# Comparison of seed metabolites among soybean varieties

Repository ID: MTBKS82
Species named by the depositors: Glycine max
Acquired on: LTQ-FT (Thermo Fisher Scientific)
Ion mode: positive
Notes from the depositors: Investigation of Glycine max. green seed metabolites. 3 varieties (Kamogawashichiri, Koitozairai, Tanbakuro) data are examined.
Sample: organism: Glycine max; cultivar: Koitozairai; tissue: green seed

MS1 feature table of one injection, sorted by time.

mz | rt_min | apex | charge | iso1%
376.019 | 43.91 | 2.4e3 | - | -
609.268 | 43.91 | 1.4e3 | - | -
780.514 | 43.91 | 1.3e3 | 1 | 78
740.522 | 43.95 | 1.3e3 | - | -
685.452 | 43.95 | 1.2e3 | - | -
937.475 | 43.95 | 1.0e3 | - | -
559.343 | 43.99 | 1.4e3 | - | -
871.575 | 44.03 | 1.5e3 | - | -
786.627 | 44.03 | 1.1e3 | - | -
376.051 | 44.03 | 8.8e2 | - | -
338.350 | 44.07 | 1.4e3 | - | -
376.019 | 44.11 | 2.4e3 | - | -
609.268 | 44.11 | 1.8e3 | - | -
810.392 | 44.11 | 1.3e3 | - | -
737.469 | 44.11 | 1.1e3 | - | -
1124.601 | 44.11 | 9.3e2 | - | -
810.460 | 44.15 | 1.0e3 | - | -
338.346 | 44.24 | 1.7e3 | - | -
1133.833 | 44.24 | 1.2e3 | - | -
811.919 | 44.28 | 1.9e3 | - | -
551.352 | 44.28 | 1.9e3 | - | -
338.334 | 44.28 | 1.3e3 | - | -
710.505 | 44.28 | 1.2e3 | - | -
717.527 | 44.28 | 1.2e3 | - | -
309.998 | 44.28 | 8.9e2 | - | -
780.569 | 44.32 | 1.2e3 | - | -
726.471 | 44.32 | 1.2e3 | - | -
685.499 | 44.32 | 9.5e2 | - | -
1132.615 | 44.32 | 7.6e2 | - | -
382.030 | 44.36 | 1.2e3 | - | -
810.350 | 44.36 | 1.0e3 | - | -
609.243 | 44.36 | 1.0e3 | - | -
709.515 | 44.36 | 8.7e2 | - | -
378.039 | 44.41 | 3.6e3 | - | -
339.345 | 44.41 | 2.5e3 | - | -
378.016 | 44.41 | 2.4e3 | - | -
376.019 | 44.41 | 2.1e3 | - | -
1132.708 | 44.41 | 1.9e3 | - | -
541.282 | 44.41 | 1.8e3 | - | -
609.267 | 44.41 | 1.6e3 | - | -
686.455 | 44.41 | 1.1e3 | - | -
540.947 | 44.45 | 3.9e3 | - | -
609.229 | 44.45 | 1.2e3 | - | -
583.439 | 44.45 | 1.0e3 | - | -
266.232 | 44.50 | 1.4e3 | - | -
1123.600 | 44.54 | 2.0e3 | - | -
583.392 | 44.54 | 1.3e3 | - | -
304.640 | 44.54 | 1.2e3 | - | -
702.472 | 44.54 | 9.3e2 | - | -
189.015 | 44.58 | 1.2e3 | - | -
338.337 | 44.58 | 9.3e2 | - | -
117.589 | 44.58 | 8.5e2 | - | -
583.369 | 44.58 | 8.0e2 | - | -
378.006 | 44.58 | 7.7e2 | - | -
711.532 | 44.58 | 7.5e2 | - | -
610.236 | 44.58 | 7.3e2 | - | -
584.418 | 44.63 | 4.6e3 | - | -
1140.703 | 44.63 | 1.3e3 | - | -
338.334 | 44.63 | 9.1e2 | - | -
583.429 | 44.63 | 8.2e2 | - | -
611.287 | 44.67 | 1.5e3 | - | -
709.500 | 44.67 | 1.4e3 | - | -
710.448 | 44.67 | 8.4e2 | - | -
540.592 | 44.72 | 9.2e2 | - | -
780.517 | 44.76 | 8.1e2 | - | -
727.510 | 44.80 | 1.9e3 | - | -
772.512 | 44.80 | 1.3e3 | - | -
778.564 | 44.80 | 1.1e3 | - | -
249.206 | 44.80 | 1.1e3 | - | -
379.032 | 44.80 | 9.2e2 | - | -
1139.478 | 44.80 | 8.3e2 | - | -
958.649 | 44.85 | 1.3e3 | - | -
380.046 | 44.85 | 7.9e2 | - | -
435.251 | 44.89 | 2.9e3 | - | -
685.449 | 44.89 | 1.0e3 | - | -
1119.694 | 44.94 | 3.1e3 | - | -
686.520 | 44.94 | 2.2e3 | 1 | 44
703.510 | 44.94 | 1.7e3 | - | -
1135.753 | 44.94 | 1.3e3 | - | -
1119.831 | 44.94 | 1.1e3 | - | -
695.466 | 44.94 | 9.0e2 | - | -
378.016 | 44.99 | 2.0e3 | - | -
568.428 | 44.99 | 1.8e3 | - | -
1119.650 | 44.99 | 1.3e3 | - | -
376.012 | 44.99 | 8.0e2 | - | -
1132.615 | 44.99 | 7.6e2 | - | -
685.499 | 44.99 | 7.4e2 | - | -
810.854 | 45.03 | 9.4e2 | - | -
778.601 | 45.03 | 7.4e2 | - | -
609.243 | 45.08 | 1.0e3 | - | -
1140.573 | 45.08 | 9.8e2 | - | -
704.523 | 45.12 | 1.4e3 | - | -
378.016 | 45.17 | 2.4e3 | - | -
708.468 | 45.17 | 2.0e3 | - | -
1126.686 | 45.17 | 1.6e3 | - | -
304.634 | 45.17 | 1.2e3 | - | -
1124.626 | 45.17 | 1.1e3 | - | -
810.871 | 45.21 | 1.7e3 | - | -
1118.862 | 45.21 | 1.2e3 | - | -
711.462 | 45.21 | 1.1e3 | - | -
779.518 | 45.21 | 1.0e3 | - | -
309.998 | 45.21 | 8.2e2 | - | -
540.958 | 45.21 | 7.9e2 | - | -
117.589 | 45.21 | 7.8e2 | - | -
1102.792 | 45.26 | 1.8e3 | - | -
1123.590 | 45.26 | 1.6e3 | 1 | 86
810.440 | 45.26 | 1.6e3 | - | -
188.017 | 45.26 | 1.2e3 | - | -
376.053 | 45.26 | 1.0e3 | - | -
625.265 | 45.26 | 9.6e2 | - | -
724.491 | 45.30 | 1.5e3 | - | -
1118.599 | 45.30 | 1.2e3 | - | -
707.430 | 45.30 | 1.1e3 | - | -
810.325 | 45.30 | 9.7e2 | - | -
236.180 | 45.30 | 8.7e2 | - | -
1120.819 | 45.30 | 8.3e2 | - | -
1123.709 | 45.35 | 3.3e3 | - | -
1139.700 | 45.35 | 2.3e3 | - | -
727.457 | 45.35 | 9.8e2 | - | -
1125.752 | 45.35 | 8.0e2 | - | -
377.041 | 45.39 | 2.9e3 | - | -
747.518 | 45.39 | 1.5e3 | - | -
786.555 | 45.39 | 8.1e2 | - | -
378.039 | 45.44 | 3.5e3 | - | -
1124.765 | 45.44 | 1.3e3 | - | -
266.232 | 45.44 | 1.2e3 | - | -
810.395 | 45.48 | 8.9e2 | - | -
1118.631 | 45.53 | 1.8e3 | 1 | 65
1102.647 | 45.53 | 1.6e3 | - | -
685.449 | 45.53 | 8.7e2 | - | -
1119.655 | 45.57 | 1.2e3 | - | -
1119.600 | 45.57 | 7.6e2 | - | -
1102.581 | 45.66 | 1.1e3 | - | -
117.589 | 45.66 | 1.1e3 | - | -
607.266 | 45.66 | 8.6e2 | - | -
1132.566 | 45.71 | 9.5e2 | - | -
707.430 | 45.71 | 9.4e2 | - | -
726.471 | 45.71 | 9.4e2 | - | -
378.015 | 45.75 | 2.5e3 | - | -
686.448 | 45.75 | 2.0e3 | - | -
1121.733 | 45.75 | 1.5e3 | - | -
1123.597 | 45.75 | 1.4e3 | - | -
1101.832 | 45.75 | 1.2e3 | - | -
610.308 | 45.75 | 7.7e2 | - | -
1118.775 | 45.80 | 2.9e3 | - | -
1119.861 | 45.80 | 7.6e2 | - | -
389.260 | 45.84 | 1.2e3 | - | -
235.187 | 45.84 | 1.1e3 | - | -
1140.573 | 45.84 | 9.6e2 | - | -
235.169 | 45.84 | 7.6e2 | - | -
304.640 | 45.89 | 1.5e3 | - | -
711.516 | 45.89 | 1.3e3 | - | -
378.056 | 45.89 | 9.1e2 | - | -
551.331 | 45.89 | 8.1e2 | - | -
934.638 | 45.98 | 1.2e3 | - | -
378.038 | 46.02 | 3.5e3 | - | -
754.556 | 46.02 | 2.6e3 | - | -
378.049 | 46.07 | 1.1e3 | - | -
932.631 | 46.11 | 5.7e3 | 1 | 54
779.571 | 46.11 | 1.6e3 | - | -
559.342 | 46.11 | 1.5e3 | - | -
1102.618 | 46.11 | 1.4e3 | - | -
309.998 | 46.11 | 1.2e3 | - | -
591.474 | 46.11 | 7.5e2 | - | -
1119.780 | 46.16 | 1.9e3 | - | -
377.042 | 46.16 | 1.8e3 | - | -
753.594 | 46.16 | 9.3e2 | - | -
1103.661 | 46.16 | 9.1e2 | - | -
378.016 | 46.20 | 2.8e3 | - | -
778.582 | 46.20 | 2.7e3 | 1 | 56
1118.640 | 46.20 | 2.3e3 | - | -
551.352 | 46.20 | 2.1e3 | - | -
1124.773 | 46.20 | 1.3e3 | - | -
626.280 | 46.20 | 1.0e3 | - | -
810.854 | 46.20 | 7.4e2 | - | -
753.553 | 46.24 | 5.6e3 | - | -
778.479 | 46.24 | 2.3e3 | 1 | 70
779.501 | 46.24 | 2.2e3 | - | -
1118.551 | 46.24 | 1.2e3 | - | -
810.460 | 46.24 | 1.1e3 | 2 | 80
189.015 | 46.24 | 8.4e2 | - | -
379.039 | 46.29 | 4.7e3 | - | -
778.564 | 46.29 | 4.4e3 | - | -
780.543 | 46.29 | 3.4e3 | - | -
376.019 | 46.29 | 2.4e3 | - | -
778.456 | 46.29 | 2.0e3 | 1 | 60
1146.756 | 46.29 | 1.8e3 | - | -
573.488 | 46.29 | 1.3e3 | - | -
591.498 | 46.33 | 3.8e3 | - | -
551.853 | 46.33 | 2.1e3 | - | -
779.589 | 46.33 | 1.3e3 | - | -
778.603 | 46.33 | 1.3e3 | - | -
685.449 | 46.33 | 1.1e3 | - | -
932.572 | 46.33 | 9.2e2 | - | -
778.418 | 46.33 | 8.5e2 | - | -
1123.590 | 46.37 | 1.5e3 | - | -
1118.863 | 46.37 | 1.2e3 | 1 | 83
1119.819 | 46.42 | 1.9e3 | - | -
389.265 | 46.42 | 1.7e3 | - | -
778.498 | 46.46 | 4.3e3 | - | -
